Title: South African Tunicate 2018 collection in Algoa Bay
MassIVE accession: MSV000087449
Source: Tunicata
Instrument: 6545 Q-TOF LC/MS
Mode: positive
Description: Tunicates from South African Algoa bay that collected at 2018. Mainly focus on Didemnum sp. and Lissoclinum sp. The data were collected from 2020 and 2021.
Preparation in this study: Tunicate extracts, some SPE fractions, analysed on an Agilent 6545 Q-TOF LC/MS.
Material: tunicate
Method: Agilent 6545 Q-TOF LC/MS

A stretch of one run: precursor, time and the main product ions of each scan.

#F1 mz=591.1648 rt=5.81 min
591.1656:100 73.0654:13 262.1152:9 92.9494:6 459.1646:6 529.4228:5 505.2390:4 251.1814:3 73.0272:3 545.0710:1

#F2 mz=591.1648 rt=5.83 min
591.1653:100 133.0849:28 371.2212:26 283.1661:15 134.1027:14 576.3200:10 501.1057:8 496.3795:6 547.3289:2

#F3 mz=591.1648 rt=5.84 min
100.1114:100 262.1201:77 181.1024:61 89.0586:55 308.9324:45 219.9541:42 157.1056:38 591.1592:32 185.1267:27 249.1089:22

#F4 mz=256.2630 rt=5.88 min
256.2593:100 173.1292:81 130.1215:81 145.0989:64 88.0742:44 218.1647:36 157.0978:33 57.0703:23 182.1117:7

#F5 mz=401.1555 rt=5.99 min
98.0414:100 73.0472:79 70.0101:42 207.0312:31 191.0011:15 248.0056:12 172.0594:11 131.0331:10 247.0076:10 156.0280:8

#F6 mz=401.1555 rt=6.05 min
401.1545:100 126.0727:51 127.0751:15 73.0465:13 332.0981:10 98.0399:9 200.0883:9 304.0708:7 134.0920:4 176.1031:4

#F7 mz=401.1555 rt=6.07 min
401.1558:100 126.0734:64 98.0411:43 304.0632:11 200.0896:8 332.0993:8 321.1702:8 305.0672:6 313.0816:6 331.2099:6

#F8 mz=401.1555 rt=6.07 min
98.0416:100 207.0312:85 73.0466:74 131.0358:29 75.0438:25 172.0601:22 74.0507:19 70.0113:16 191.0016:13 132.0333:13

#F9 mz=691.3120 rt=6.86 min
691.3121:100 86.0958:6 155.1052:6 184.0725:4 201.1024:4 485.3126:3 495.7879:3 587.7931:3 450.1779:2 578.4772:2

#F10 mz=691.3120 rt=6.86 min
691.3119:100 184.0718:12 155.1060:8 405.2353:3 614.3401:3 181.0255:2 532.3030:2 574.2041:2 86.0945:2 199.1549:2

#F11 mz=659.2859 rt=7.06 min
659.2853:100 157.1197:3 277.1426:3 173.1324:2 371.2209:2 277.1776:2 184.0700:2 652.3038:2 365.2311:2 151.1444:1

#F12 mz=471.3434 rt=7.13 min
471.3430:100 124.0431:10 205.0596:7 276.1829:6 427.2177:5 183.0462:4 293.1548:4 428.7922:3 455.3113:2

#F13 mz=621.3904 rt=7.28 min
621.3892:100 134.0678:4 607.3661:2 199.1454:2 529.3215:1 606.3345:1 177.1116:1 612.7943:1 192.1125:1 351.1886:1

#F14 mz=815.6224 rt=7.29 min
632.5555:100 86.0967:85 633.5607:82 756.5424:70 184.0726:56 757.5506:35 758.5549:34 146.9802:25 134.1002:24 57.0321:22

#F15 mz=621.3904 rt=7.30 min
621.3900:100 529.3274:3 467.2838:2 418.7772:2 250.1633:2 576.3629:1 85.0651:1 530.3301:1 109.0991:1 298.1876:1

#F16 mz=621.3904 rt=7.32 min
621.3907:100 529.3309:2 177.0864:1 530.3307:1 225.1239:1 273.1490:1 367.2142:1 311.1603:1 177.1538:1 147.1176:1

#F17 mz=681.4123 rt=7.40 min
681.4115:100 674.8541:10 303.2370:10 121.0994:10 278.1967:9 155.1056:9 664.3951:6 435.2436:6 395.2449:6 113.0604:5

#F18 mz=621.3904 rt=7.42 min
621.3889:100 529.3250:5 604.4451:3 353.7159:3 317.1905:2 463.2734:2 139.1106:2 177.0870:1 384.2477:1 530.3276:1

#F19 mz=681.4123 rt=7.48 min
681.4118:100 352.3203:13 621.3946:13 301.1885:9 155.1050:9 273.1140:9 189.1474:7 481.5115:7 622.3969:7 581.2773:6

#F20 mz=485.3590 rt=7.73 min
130.0658:100 56.0569:76 118.0742:74 179.0821:57 121.0596:40 105.0680:36 198.1246:32 147.1198:15

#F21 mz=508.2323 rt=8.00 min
401.1552:100 402.1564:36 348.1284:22 349.1298:20 403.1535:14 98.0407:13 89.0599:12 298.3077:11 198.1511:10 62.9532:10

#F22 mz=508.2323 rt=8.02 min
401.1539:100 402.1548:68 104.1064:16 189.0905:16 177.1138:14 348.1303:13 349.1293:10 89.0578:8 341.3550:7 263.1390:6

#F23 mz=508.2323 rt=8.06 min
401.1532:100 348.1259:28 104.1061:27 236.1645:22 402.1654:11 222.1403:11 177.0893:10 298.3126:10 491.1790:7 404.1584:6

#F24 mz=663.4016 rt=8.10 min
663.4000:100 467.2904:6 577.8729:5 647.4576:5 468.2871:5 358.2067:4 309.1884:4 361.2065:4 604.3934:4 245.1584:3

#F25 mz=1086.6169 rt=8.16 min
1086.6095:100 796.5167:19 796.6918:15 887.6519:14 1041.6088:11 921.5751:11 685.3951:11 1022.4796:10 639.3993:10 1043.8401:9

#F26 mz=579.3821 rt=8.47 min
579.3829:100 235.1284:30 149.0976:25 325.2141:24 221.1310:21 119.0844:19 384.2429:18 461.2831:18 115.0727:18 347.2293:18

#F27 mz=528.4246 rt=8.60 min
172.1400:100 353.1267:94 195.0996:84 123.1190:51 495.1107:47 485.3610:38 196.1047:32 133.1000:31 227.1239:29 279.2638:26

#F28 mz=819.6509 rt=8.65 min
184.0723:100 819.6573:34 804.4778:15 713.7358:11 204.1461:8 804.5539:8 796.8913:6 191.1428:6 623.4897:5 801.5253:4

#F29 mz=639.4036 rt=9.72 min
639.4009:100 580.3844:95 195.1009:89 97.1000:76 579.3800:73 171.1185:66 85.1026:62 236.1331:56 133.0850:56 150.1348:55

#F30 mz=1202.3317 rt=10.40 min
1202.3243:100 429.0879:81 503.1074:42 355.0677:35 295.1007:32 1185.3096:30 281.0505:22 369.1213:21 221.0836:19 431.0878:17
